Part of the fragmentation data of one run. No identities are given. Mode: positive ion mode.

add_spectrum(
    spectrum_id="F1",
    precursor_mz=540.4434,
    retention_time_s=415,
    data=[(133.088,1000),(177.114,711),(177.162,494),(184.885,482),(187.062,470),(217.193,554),(222.903,542),(257.182,482),(258.909,530),(279.116,566),(292.113,614),(302.190,422),(420.796,518),(426.137,590),(453.945,566),(517.401,458),(523.253,482),(538.395,530)]
)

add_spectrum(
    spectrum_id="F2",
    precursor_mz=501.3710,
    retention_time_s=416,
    data=[(147.046,57),(158.960,46),(184.891,50),(190.124,48),(196.943,56),(215.799,46),(216.153,56),(226.966,45),(227.179,49),(236.112,46),(256.044,63),(279.156,50),(305.169,52),(444.105,47),(453.483,49),(487.349,50),(495.990,57),(501.374,1000)]
)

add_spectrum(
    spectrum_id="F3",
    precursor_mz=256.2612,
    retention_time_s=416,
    data=[(102.089,157),(102.124,191),(104.014,154),(117.962,154),(119.082,191),(121.104,181),(158.096,157),(171.100,252),(172.108,191),(172.176,184),(184.113,157),(185.116,147),(187.098,157),(199.122,140),(208.117,177),(210.123,140),(254.098,164),(256.260,1000)]
)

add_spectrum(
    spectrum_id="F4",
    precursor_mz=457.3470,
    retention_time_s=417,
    data=[(96.901,61),(130.979,69),(150.046,77),(161.128,69),(179.078,61),(193.988,81),(194.932,84),(195.939,73),(221.194,64),(249.141,61),(254.124,66),(255.054,89),(255.216,75),(271.199,70),(317.148,84),(357.785,70),(367.179,70),(457.348,1000)]
)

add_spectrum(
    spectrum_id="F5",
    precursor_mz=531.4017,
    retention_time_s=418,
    data=[(52.922,418),(104.998,1000),(119.082,449),(121.102,490),(123.011,704),(171.098,449),(177.025,449),(190.047,531),(193.088,418),(263.942,449),(304.147,459),(309.191,623),(331.170,418),(334.947,459),(338.208,418),(363.212,561),(491.223,531),(529.326,469)]
)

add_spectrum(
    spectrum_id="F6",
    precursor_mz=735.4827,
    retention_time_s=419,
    data=[(118.090,136),(174.134,157),(237.104,191),(249.962,164),(305.113,143),(345.044,130),(383.209,133),(403.314,154),(413.944,133),(440.764,143),(443.916,126),(457.097,157),(465.270,140),(561.357,143),(564.389,147),(679.434,225),(680.435,143),(735.485,1000)]
)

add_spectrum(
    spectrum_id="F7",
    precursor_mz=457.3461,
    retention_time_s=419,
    data=[(109.103,39),(121.065,41),(140.995,46),(143.994,37),(163.145,41),(180.062,40),(225.116,42),(242.203,37),(261.140,39),(265.976,52),(314.213,38),(334.176,40),(339.216,40),(392.232,43),(402.271,50),(430.041,40),(455.438,42),(457.348,1000)]
)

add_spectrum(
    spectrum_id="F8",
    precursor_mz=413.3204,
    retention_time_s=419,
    data=[(109.101,63),(122.105,57),(137.856,55),(180.102,55),(189.172,58),(204.785,89),(285.180,73),(287.825,60),(295.176,64),(299.052,70),(324.230,58),(329.740,67),(332.733,74),(356.814,63),(374.754,73),(388.264,70),(406.446,89),(413.321,1000)]
)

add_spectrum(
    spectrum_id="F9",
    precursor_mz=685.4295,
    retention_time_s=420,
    data=[(117.094,265),(169.089,370),(175.131,278),(311.028,259),(345.243,327),(346.795,358),(353.259,290),(385.706,290),(409.364,241),(414.941,241),(421.318,259),(424.179,284),(446.697,315),(545.219,271),(586.509,241),(612.340,296),(683.442,438),(685.437,1000)]
)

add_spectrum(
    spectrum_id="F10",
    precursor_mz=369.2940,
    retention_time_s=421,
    data=[(78.022,222),(95.052,256),(105.066,278),(120.949,324),(121.041,233),(153.122,216),(162.069,216),(167.967,222),(171.108,199),(178.910,256),(183.028,205),(184.104,261),(187.994,227),(212.110,233),(237.214,205),(239.118,233),(272.183,312),(369.295,1000)]
)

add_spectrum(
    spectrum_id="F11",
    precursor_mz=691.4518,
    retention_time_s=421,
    data=[(87.941,252),(178.920,232),(180.901,219),(217.102,284),(221.926,303),(242.925,258),(250.173,219),(304.290,252),(313.188,310),(335.203,277),(467.100,239),(489.284,245),(520.961,219),(571.399,245),(595.281,226),(605.434,252),(637.340,258),(691.461,1000)]
)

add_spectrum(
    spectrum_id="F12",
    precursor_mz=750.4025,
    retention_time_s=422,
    data=[(75.034,271),(237.101,282),(241.207,238),(286.352,243),(308.925,287),(319.069,254),(324.047,243),(511.180,227),(575.346,254),(693.361,608),(694.377,403),(695.353,696),(709.375,1000),(710.384,591),(711.369,503),(712.391,354),(714.963,227),(742.239,227)]
)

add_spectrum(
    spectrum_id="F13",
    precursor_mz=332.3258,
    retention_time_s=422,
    data=[(91.055,495),(99.062,947),(106.065,631),(123.077,411),(128.951,368),(139.052,400),(144.009,463),(150.137,463),(152.935,505),(158.097,400),(158.962,421),(221.754,421),(244.028,463),(247.031,463),(276.053,1000),(314.107,400),(330.308,463),(332.328,421)]
)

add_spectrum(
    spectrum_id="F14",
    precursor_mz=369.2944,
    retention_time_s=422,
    data=[(121.040,318),(162.069,481),(174.784,326),(176.927,271),(184.107,310),(184.172,357),(187.068,279),(187.095,310),(205.116,271),(211.123,302),(254.111,248),(296.183,287),(310.172,535),(344.168,380),(354.132,256),(367.229,310),(367.305,287),(369.292,1000)]
)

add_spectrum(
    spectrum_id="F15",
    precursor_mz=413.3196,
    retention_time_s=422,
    data=[(119.082,180),(132.080,180),(135.118,144),(145.076,144),(176.152,140),(189.836,162),(190.014,122),(193.000,166),(212.104,155),(212.200,133),(241.170,162),(241.745,187),(267.094,183),(282.190,126),(354.218,119),(358.776,126),(372.231,151),(413.323,1000)]
)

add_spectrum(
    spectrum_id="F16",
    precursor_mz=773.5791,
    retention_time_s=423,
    data=[(114.088,251),(147.128,301),(204.148,344),(219.174,732),(232.116,251),(232.927,229),(287.167,268),(346.784,262),(348.209,240),(419.238,317),(431.090,306),(510.479,295),(511.365,410),(554.259,251),(597.712,290),(660.460,229),(771.497,229),(773.584,1000)]
)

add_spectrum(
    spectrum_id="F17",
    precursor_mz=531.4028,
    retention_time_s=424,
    data=[(87.086,259),(105.000,912),(105.031,235),(106.002,247),(107.085,229),(111.045,241),(119.084,1000),(120.097,235),(133.104,247),(133.900,288),(184.892,271),(191.970,294),(206.152,300),(257.192,253),(311.214,265),(378.266,288),(410.743,253),(417.919,341)]
)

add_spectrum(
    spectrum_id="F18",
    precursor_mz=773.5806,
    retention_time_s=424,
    data=[(163.107,171),(217.093,176),(219.170,1000),(220.115,196),(220.178,510),(233.958,167),(249.126,180),(291.165,184),(300.687,184),(313.180,167),(448.019,208),(493.361,171),(503.300,176),(509.352,200),(568.715,200),(635.257,180),(722.461,269),(773.589,710)]
)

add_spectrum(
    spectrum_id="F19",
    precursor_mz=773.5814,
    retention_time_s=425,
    data=[(126.049,223),(158.967,280),(203.130,212),(219.172,1000),(220.179,383),(263.199,254),(305.187,321),(314.880,249),(405.019,275),(440.251,264),(445.281,218),(509.344,244),(553.388,580),(608.505,218),(736.492,244),(748.314,238),(771.558,233),(773.581,819)]
)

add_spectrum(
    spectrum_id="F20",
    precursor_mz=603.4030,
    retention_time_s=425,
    data=[(185.885,151),(201.156,139),(230.944,119),(233.155,130),(249.120,156),(254.880,122),(273.150,119),(275.223,139),(281.175,125),(346.799,119),(377.244,133),(379.242,142),(418.151,139),(427.198,116),(552.957,136),(557.392,130),(565.464,116),(603.410,1000)]
)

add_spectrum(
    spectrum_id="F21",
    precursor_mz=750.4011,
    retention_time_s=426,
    data=[(241.761,243),(253.873,265),(284.805,281),(296.258,254),(304.923,232),(313.173,335),(322.184,297),(430.747,265),(496.217,227),(499.121,232),(544.778,227),(588.266,227),(693.334,492),(695.342,270),(707.712,243),(709.374,1000),(710.386,627),(711.379,887)]
)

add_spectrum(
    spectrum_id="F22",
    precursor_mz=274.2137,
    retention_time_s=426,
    data=[(133.070,257),(159.108,251),(163.023,246),(184.118,251),(185.118,315),(186.119,241),(200.124,273),(204.179,251),(229.175,310),(231.162,267),(244.159,246),(244.202,257),(247.113,251),(249.149,267),(258.182,1000),(259.187,444),(260.190,283),(274.215,786)]
)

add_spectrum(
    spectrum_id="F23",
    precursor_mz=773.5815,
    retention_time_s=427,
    data=[(173.117,260),(219.174,1000),(220.174,264),(221.174,269),(242.135,208),(272.150,236),(313.180,217),(352.172,241),(363.269,222),(421.826,222),(549.387,203),(550.354,231),(557.258,203),(591.291,217),(603.541,226),(645.380,217),(771.509,250),(773.581,887)]
)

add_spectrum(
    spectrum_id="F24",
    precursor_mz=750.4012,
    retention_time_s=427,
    data=[(90.977,147),(193.911,150),(210.146,153),(299.025,169),(299.287,166),(327.871,144),(389.257,166),(412.767,144),(487.200,156),(553.393,153),(602.618,163),(611.420,147),(655.314,172),(695.341,150),(709.377,1000),(710.385,534),(711.384,323),(712.382,249)]
)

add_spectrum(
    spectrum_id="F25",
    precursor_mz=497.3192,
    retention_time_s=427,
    data=[(133.097,889),(146.104,852),(167.998,759),(173.138,908),(241.037,852),(275.883,630),(284.137,741),(339.909,704),(379.835,666),(380.250,834),(412.262,871),(423.221,685),(441.337,778),(480.510,1000),(491.894,685),(494.536,722),(495.255,648),(495.428,741)]
)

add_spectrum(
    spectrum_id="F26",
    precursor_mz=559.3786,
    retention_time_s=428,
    data=[(197.128,482),(219.109,331),(226.942,307),(281.168,301),(298.124,277),(301.135,235),(315.184,289),(320.863,307),(345.077,241),(373.157,247),(406.161,271),(407.394,265),(521.383,253),(521.443,241),(551.521,349),(555.065,265),(557.531,253),(559.375,1000)]
)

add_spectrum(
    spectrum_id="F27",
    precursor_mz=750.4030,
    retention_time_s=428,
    data=[(115.072,148),(129.979,171),(134.073,141),(309.209,211),(313.180,205),(391.018,151),(423.135,148),(458.831,161),(633.432,148),(662.886,174),(693.368,258),(694.344,275),(695.638,144),(696.315,151),(709.381,1000),(710.379,429),(711.379,436),(712.385,168)]
)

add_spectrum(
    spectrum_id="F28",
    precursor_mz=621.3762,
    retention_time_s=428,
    data=[(51.018,187),(98.973,183),(181.084,159),(201.093,159),(227.050,171),(267.091,171),(300.217,179),(313.183,1000),(315.185,207),(340.349,203),(368.294,187),(455.210,159),(512.293,159),(521.811,215),(555.422,187),(605.332,255),(619.366,151),(619.413,195)]
)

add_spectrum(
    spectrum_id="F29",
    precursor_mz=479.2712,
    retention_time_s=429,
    data=[(121.102,286),(123.116,314),(125.128,457),(133.070,329),(144.073,271),(157.842,343),(166.156,350),(186.092,293),(201.924,257),(215.147,357),(243.135,307),(366.120,271),(379.189,371),(382.243,279),(421.274,271),(441.333,300),(462.393,329),(479.274,1000)]
)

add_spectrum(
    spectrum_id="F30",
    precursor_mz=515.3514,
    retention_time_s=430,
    data=[(143.016,621),(162.924,667),(163.150,652),(217.075,667),(248.981,606),(251.159,591),(269.866,682),(294.198,652),(301.135,621),(333.270,606),(349.766,697),(401.170,727),(403.766,1000),(403.826,606),(445.289,697),(462.907,652),(469.352,667),(475.305,621)]
)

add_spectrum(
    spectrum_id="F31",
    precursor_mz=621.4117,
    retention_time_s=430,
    data=[(158.962,247),(184.166,264),(198.993,214),(212.130,281),(310.305,287),(313.181,680),(335.808,219),(340.352,247),(365.187,225),(372.193,253),(408.214,270),(425.919,275),(433.304,264),(447.282,214),(473.978,337),(516.201,236),(532.821,320),(621.414,1000)]
)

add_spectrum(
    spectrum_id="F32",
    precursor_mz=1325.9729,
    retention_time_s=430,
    data=[(238.049,135),(263.191,138),(313.179,576),(314.176,312),(363.083,145),(414.856,129),(429.315,135),(449.858,138),(514.787,161),(552.774,125),(553.224,132),(553.387,1000),(553.458,151),(554.388,572),(555.387,277),(556.412,158),(638.219,135),(1009.747,145)]
)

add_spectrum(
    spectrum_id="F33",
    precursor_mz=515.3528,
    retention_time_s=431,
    data=[(105.070,176),(133.100,211),(135.112,181),(184.881,198),(187.147,251),(211.117,176),(247.166,176),(307.175,198),(330.221,198),(392.255,185),(408.129,176),(411.445,256),(457.216,234),(472.385,189),(485.119,198),(513.338,216),(513.381,185),(515.359,1000)]
)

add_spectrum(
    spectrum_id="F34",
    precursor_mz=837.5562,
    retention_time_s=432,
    data=[(211.189,375),(277.751,358),(301.149,383),(313.035,342),(313.183,550),(314.184,1000),(315.148,317),(362.931,333),(389.846,358),(467.871,575),(532.683,375),(538.713,400),(553.388,825),(555.393,358),(561.800,567),(830.607,325),(835.962,458),(837.554,642)]
)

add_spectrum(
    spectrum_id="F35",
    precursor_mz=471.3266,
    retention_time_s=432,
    data=[(135.008,275),(149.136,251),(156.094,263),(163.145,240),(185.891,251),(203.190,240),(237.171,281),(247.053,228),(268.175,246),(269.817,246),(287.171,263),(311.309,228),(312.307,251),(321.255,240),(402.779,228),(457.331,234),(469.381,427),(471.326,1000)]
)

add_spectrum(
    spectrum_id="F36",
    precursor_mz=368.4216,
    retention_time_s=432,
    data=[(110.088,250),(115.072,273),(121.042,244),(144.951,209),(149.136,297),(153.139,227),(158.100,215),(177.950,227),(187.983,285),(200.135,180),(271.041,233),(313.176,267),(329.311,227),(337.184,157),(352.213,116),(356.255,244),(356.297,221),(368.423,1000)]
)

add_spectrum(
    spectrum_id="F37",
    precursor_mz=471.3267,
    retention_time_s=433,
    data=[(85.077,148),(121.100,144),(135.921,138),(161.077,148),(169.107,161),(174.092,151),(201.077,144),(226.999,164),(234.113,198),(236.094,154),(275.196,188),(278.173,168),(294.233,148),(343.139,185),(369.365,168),(462.672,144),(463.927,148),(471.328,1000)]
)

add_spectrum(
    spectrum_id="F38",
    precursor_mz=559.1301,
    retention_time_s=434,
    data=[(155.985,732),(174.082,676),(191.143,718),(193.163,676),(208.031,718),(257.144,718),(265.023,817),(317.851,549),(331.138,592),(331.224,634),(360.328,662),(367.359,634),(518.349,592),(519.372,690),(521.386,605),(557.342,732),(557.380,563),(559.126,1000)]
)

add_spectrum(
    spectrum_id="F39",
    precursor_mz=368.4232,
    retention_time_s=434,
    data=[(107.030,232),(112.951,175),(121.043,211),(144.949,237),(148.920,227),(150.953,155),(159.058,237),(172.960,201),(178.923,165),(184.891,201),(215.162,330),(218.138,170),(220.908,278),(269.981,314),(299.068,206),(322.305,170),(366.257,186),(368.422,1000)]
)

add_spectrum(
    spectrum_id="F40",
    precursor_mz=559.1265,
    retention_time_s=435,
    data=[(109.097,203),(185.885,207),(187.144,194),(210.130,230),(233.145,203),(283.054,194),(285.191,230),(301.061,315),(307.070,207),(313.205,194),(316.181,216),(372.097,207),(398.119,207),(429.286,203),(496.096,221),(556.363,243),(557.449,198),(559.131,1000)]
)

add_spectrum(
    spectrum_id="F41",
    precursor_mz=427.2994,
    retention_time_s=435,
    data=[(95.081,327),(109.100,374),(143.076,411),(149.046,467),(189.156,365),(210.132,393),(214.161,393),(241.083,430),(292.130,308),(326.259,374),(337.257,318),(341.184,355),(350.256,318),(358.870,336),(395.316,327),(425.270,430),(425.398,346),(427.298,1000)]
)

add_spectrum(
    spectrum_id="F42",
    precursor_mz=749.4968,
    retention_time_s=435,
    data=[(94.086,311),(117.069,205),(214.077,219),(234.180,256),(301.152,233),(487.183,233),(521.411,210),(529.193,215),(653.314,329),(655.303,228),(693.349,598),(695.344,256),(709.380,959),(710.383,648),(711.377,1000),(712.376,443),(726.806,228),(749.506,899)]
)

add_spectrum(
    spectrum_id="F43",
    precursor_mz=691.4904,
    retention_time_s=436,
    data=[(122.088,471),(179.115,414),(226.121,529),(263.218,448),(289.814,529),(322.269,494),(429.241,644),(488.197,448),(511.802,448),(554.742,540),(561.272,609),(567.329,448),(605.410,414),(613.237,414),(622.464,414),(654.544,448),(689.954,517),(691.488,1000)]
)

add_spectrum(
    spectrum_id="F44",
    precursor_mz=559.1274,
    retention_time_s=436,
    data=[(72.901,662),(175.149,624),(213.125,559),(227.040,571),(283.033,545),(284.056,545),(315.175,559),(381.209,662),(404.222,610),(413.268,584),(442.676,688),(478.304,597),(555.862,559),(556.336,597),(556.426,584),(557.384,1000),(557.422,584),(559.126,909)]
)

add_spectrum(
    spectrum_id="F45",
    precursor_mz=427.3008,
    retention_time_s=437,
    data=[(69.056,443),(158.097,368),(164.148,321),(200.140,406),(205.042,311),(238.891,453),(252.875,358),(266.194,368),(295.220,368),(297.155,377),(346.317,321),(371.206,623),(380.429,349),(386.270,453),(387.241,358),(411.251,415),(421.837,406),(427.304,1000)]
)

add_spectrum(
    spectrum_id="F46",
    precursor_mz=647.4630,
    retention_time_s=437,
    data=[(104.919,181),(130.988,174),(184.171,196),(271.159,193),(291.117,166),(311.288,328),(331.047,174),(356.830,166),(381.326,170),(385.250,177),(390.353,162),(402.743,166),(447.467,158),(469.366,174),(535.317,272),(561.387,193),(607.449,189),(647.467,1000)]
)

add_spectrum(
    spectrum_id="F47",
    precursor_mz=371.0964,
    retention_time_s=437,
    data=[(49.995,533),(95.063,1000),(105.068,590),(121.034,552),(121.100,457),(163.075,428),(164.085,609),(177.953,514),(178.147,457),(230.104,438),(230.149,533),(245.173,647),(267.000,647),(285.006,457),(324.323,600),(343.356,552),(356.277,590),(368.422,1000)]
)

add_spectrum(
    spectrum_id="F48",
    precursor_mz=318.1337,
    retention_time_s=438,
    data=[(72.913,66),(90.958,67),(97.887,66),(114.009,468),(115.010,99),(116.010,249),(128.055,66),(133.099,138),(134.096,96),(135.102,89),(138.089,146),(140.876,64),(141.020,1000),(142.027,140),(143.017,198),(161.092,161),(178.122,162),(257.064,65)]
)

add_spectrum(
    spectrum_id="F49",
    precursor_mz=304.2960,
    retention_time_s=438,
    data=[(91.051,258),(142.080,474),(157.011,412),(162.899,371),(171.101,268),(203.097,433),(206.120,361),(212.239,1000),(220.842,217),(220.904,577),(238.885,433),(276.161,464),(286.109,433),(302.190,299),(302.262,351),(304.293,443)]
)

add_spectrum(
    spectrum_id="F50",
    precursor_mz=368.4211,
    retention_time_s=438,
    data=[(102.028,119),(110.101,136),(121.036,88),(165.086,179),(208.105,162),(210.871,122),(227.149,122),(240.163,114),(243.164,153),(255.067,91),(256.254,119),(261.229,105),(275.255,102),(312.311,99),(327.187,145),(356.300,119),(366.029,91),(368.423,1000)]
)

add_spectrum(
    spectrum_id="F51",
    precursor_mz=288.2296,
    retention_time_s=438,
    data=[(156.074,81),(174.121,82),(190.093,87),(210.140,79),(217.141,135),(230.154,177),(231.165,78),(232.175,124),(245.179,140),(246.188,86),(258.182,159),(260.130,73),(267.091,73),(272.144,86),(272.198,187),(273.206,183),(274.206,82),(288.232,1000)]
)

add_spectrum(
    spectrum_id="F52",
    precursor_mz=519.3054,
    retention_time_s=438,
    data=[(49.025,432),(75.036,328),(95.085,376),(175.002,392),(189.167,352),(217.014,368),(217.102,408),(248.131,320),(268.172,336),(283.261,336),(284.150,312),(338.864,368),(397.178,392),(405.760,440),(479.328,600),(485.325,328),(499.356,312),(519.304,1000)]
)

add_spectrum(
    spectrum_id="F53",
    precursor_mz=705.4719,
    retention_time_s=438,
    data=[(158.975,167),(163.099,158),(163.150,155),(226.945,133),(251.153,124),(260.933,121),(278.757,124),(311.225,158),(332.911,164),(346.786,176),(348.810,124),(384.711,161),(420.053,133),(465.227,124),(552.353,133),(646.361,139),(646.404,139),(705.479,1000)]
)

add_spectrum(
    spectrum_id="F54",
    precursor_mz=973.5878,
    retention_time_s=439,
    data=[(61.945,396),(154.977,388),(169.078,403),(177.078,331),(219.173,503),(225.977,309),(283.932,381),(328.787,921),(344.078,309),(363.260,561),(417.158,324),(430.322,353),(475.201,324),(554.390,417),(569.433,647),(757.456,324),(917.518,403),(973.598,1000)]
)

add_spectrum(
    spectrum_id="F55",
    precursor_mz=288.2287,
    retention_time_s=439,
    data=[(111.079,61),(143.093,63),(174.092,202),(202.128,128),(216.135,64),(217.142,99),(230.155,136),(231.162,76),(232.165,110),(242.305,57),(245.176,61),(258.184,269),(259.187,102),(263.146,87),(272.198,862),(273.206,268),(274.209,123),(288.231,1000)]
)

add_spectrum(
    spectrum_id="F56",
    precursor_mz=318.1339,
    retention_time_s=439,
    data=[(83.091,533),(95.984,371),(114.009,762),(116.001,390),(126.007,381),(128.062,676),(133.102,1000),(141.020,933),(142.026,428),(143.014,438),(161.098,600),(162.099,495),(162.962,409),(169.091,428),(172.076,647),(178.119,457),(216.173,390),(290.136,467)]
)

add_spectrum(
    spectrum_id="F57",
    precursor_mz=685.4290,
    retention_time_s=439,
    data=[(157.121,165),(172.110,132),(184.892,149),(191.050,155),(202.182,182),(225.819,155),(283.265,182),(312.286,149),(346.765,149),(378.215,149),(394.252,185),(397.694,182),(402.767,155),(490.280,135),(509.701,152),(553.327,135),(683.424,152),(685.431,1000)]
)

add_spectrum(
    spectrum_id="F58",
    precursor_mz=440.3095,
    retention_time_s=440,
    data=[(102.090,177),(109.100,275),(110.105,149),(113.965,174),(125.093,158),(151.153,149),(174.088,165),(195.129,171),(223.771,161),(230.150,244),(231.156,405),(245.177,718),(246.179,411),(257.223,174),(291.786,196),(347.897,149),(393.280,146),(440.314,1000)]
)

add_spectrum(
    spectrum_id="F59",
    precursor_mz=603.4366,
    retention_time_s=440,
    data=[(99.031,476),(174.071,646),(186.067,463),(211.033,463),(225.003,463),(316.135,537),(352.272,463),(373.234,561),(383.131,537),(449.947,622),(495.272,573),(517.366,488),(531.687,500),(562.414,1000),(580.418,488),(586.957,476),(600.615,488),(601.455,537)]
)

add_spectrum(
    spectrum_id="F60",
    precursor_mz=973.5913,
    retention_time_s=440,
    data=[(85.887,363),(149.097,476),(158.961,355),(160.923,468),(207.099,379),(211.062,444),(219.178,613),(250.176,403),(342.162,419),(354.169,371),(417.162,911),(419.156,427),(488.153,387),(553.416,371),(637.265,371),(710.754,379),(917.540,541),(973.596,1000)]
)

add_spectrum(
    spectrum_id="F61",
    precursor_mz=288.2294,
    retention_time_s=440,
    data=[(174.091,48),(174.126,33),(175.170,21),(188.110,25),(214.126,26),(216.138,45),(230.153,129),(232.166,47),(244.167,29),(256.171,60),(257.176,35),(258.184,248),(259.188,41),(263.147,62),(272.200,1000),(273.205,336),(274.208,76),(288.231,602)]
)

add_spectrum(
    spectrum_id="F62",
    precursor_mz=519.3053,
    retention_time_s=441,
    data=[(94.036,134),(107.083,131),(159.115,131),(193.772,191),(198.090,134),(228.107,134),(243.134,442),(244.131,194),(266.077,146),(298.220,131),(437.407,134),(456.260,137),(459.283,143),(516.406,203),(516.505,143),(517.385,275),(517.418,278),(519.306,1000)]
)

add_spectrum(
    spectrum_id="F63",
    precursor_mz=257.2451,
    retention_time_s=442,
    data=[(95.083,465),(137.128,444),(137.149,596),(144.080,525),(145.097,414),(149.129,414),(156.074,606),(168.076,515),(171.107,485),(184.112,858),(185.115,1000),(187.095,515),(196.179,475),(198.130,414),(199.128,606),(225.134,444),(243.214,505),(245.102,576)]
)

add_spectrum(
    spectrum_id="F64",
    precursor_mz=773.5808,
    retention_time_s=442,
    data=[(163.110,112),(203.140,172),(204.148,50),(205.087,44),(219.174,954),(220.177,225),(221.185,53),(303.175,55),(304.179,45),(305.193,116),(509.340,44),(509.428,53),(591.306,38),(648.433,40),(715.390,38),(771.573,84),(771.772,39),(773.584,1000)]
)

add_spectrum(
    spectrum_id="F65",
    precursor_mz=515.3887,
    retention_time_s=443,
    data=[(78.912,207),(135.119,522),(137.128,212),(145.120,212),(148.117,207),(149.131,212),(165.093,225),(167.043,284),(187.071,266),(239.238,522),(245.158,257),(251.743,207),(255.910,252),(257.250,689),(267.850,239),(272.141,230),(288.292,234),(515.391,1000)]
)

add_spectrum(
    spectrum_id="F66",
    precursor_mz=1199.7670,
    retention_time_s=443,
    data=[(131.084,45),(168.853,39),(219.175,63),(291.226,44),(415.172,42),(496.279,44),(537.395,47),(685.431,50),(702.359,43),(760.396,59),(785.557,43),(804.171,42),(854.998,44),(921.591,61),(996.183,41),(1061.357,41),(1196.742,45),(1199.776,1000)]
)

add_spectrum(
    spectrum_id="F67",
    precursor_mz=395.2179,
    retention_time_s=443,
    data=[(114.855,361),(118.963,497),(129.988,428),(139.004,510),(142.994,469),(152.997,374),(156.980,803),(158.993,531),(167.036,1000),(169.008,361),(170.992,701),(184.982,755),(185.011,564),(190.154,633),(197.011,388),(199.027,408),(199.075,381),(252.148,435)]
)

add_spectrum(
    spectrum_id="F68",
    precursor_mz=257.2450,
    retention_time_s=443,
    data=[(101.057,413),(103.078,394),(107.089,468),(111.079,404),(136.120,449),(142.897,440),(156.072,303),(169.081,477),(170.097,321),(171.109,1000),(182.089,266),(185.108,394),(186.092,358),(196.935,321),(203.000,367),(216.135,385),(227.119,431),(241.148,385)]
)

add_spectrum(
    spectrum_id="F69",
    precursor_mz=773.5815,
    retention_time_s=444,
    data=[(115.070,60),(148.088,62),(163.112,128),(197.000,51),(204.145,133),(219.173,923),(220.173,207),(303.172,72),(304.181,53),(305.183,80),(313.194,65),(440.919,52),(453.290,53),(455.285,100),(496.295,144),(497.297,69),(771.573,83),(773.586,1000)]
)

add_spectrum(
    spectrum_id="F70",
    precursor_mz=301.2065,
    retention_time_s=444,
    data=[(91.055,373),(118.053,339),(133.077,280),(160.948,398),(162.899,365),(170.032,407),(170.100,313),(171.095,373),(172.115,398),(173.114,432),(185.116,1000),(209.112,288),(212.139,288),(212.239,712),(213.143,305),(240.172,483),(268.162,373),(299.204,331)]
)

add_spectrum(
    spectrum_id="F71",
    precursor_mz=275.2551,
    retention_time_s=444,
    data=[(109.101,450),(142.056,587),(144.075,475),(150.022,662),(162.960,637),(163.140,412),(184.107,525),(185.113,400),(189.151,612),(208.114,512),(234.186,387),(240.129,425),(245.096,500),(258.182,600),(260.204,438),(261.130,387),(262.144,1000),(273.130,587)]
)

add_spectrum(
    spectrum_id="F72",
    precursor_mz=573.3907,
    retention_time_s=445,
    data=[(135.112,148),(173.082,118),(185.113,130),(191.110,121),(194.110,139),(271.133,121),(335.239,133),(349.852,130),(432.397,133),(455.405,136),(458.392,176),(486.317,124),(531.366,121),(533.371,148),(535.390,124),(571.333,170),(571.490,118),(573.393,1000)]
)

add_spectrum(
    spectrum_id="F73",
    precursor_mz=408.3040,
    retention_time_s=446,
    data=[(96.051,204),(109.047,213),(123.062,223),(137.079,232),(150.090,213),(164.101,573),(178.119,256),(184.902,232),(192.124,223),(193.132,208),(206.157,256),(213.129,213),(221.172,208),(250.177,1000),(268.123,237),(306.370,232),(314.178,242),(330.113,218)]
)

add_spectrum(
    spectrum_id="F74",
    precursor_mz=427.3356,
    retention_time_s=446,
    data=[(91.051,180),(134.091,184),(146.990,213),(158.095,164),(158.965,176),(167.795,168),(177.168,176),(183.098,168),(215.060,164),(226.885,188),(240.139,143),(279.176,180),(297.221,221),(374.986,160),(416.146,188),(424.399,180),(425.295,148),(427.338,1000)]
)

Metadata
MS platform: maXis
Preparation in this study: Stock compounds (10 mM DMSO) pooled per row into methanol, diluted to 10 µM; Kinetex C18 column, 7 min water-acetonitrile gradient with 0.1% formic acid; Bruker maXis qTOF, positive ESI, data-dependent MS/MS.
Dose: 10 µM
Extract: methanol
Run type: standard
Dataset: NIH Pharmacologically Active Library
Accession: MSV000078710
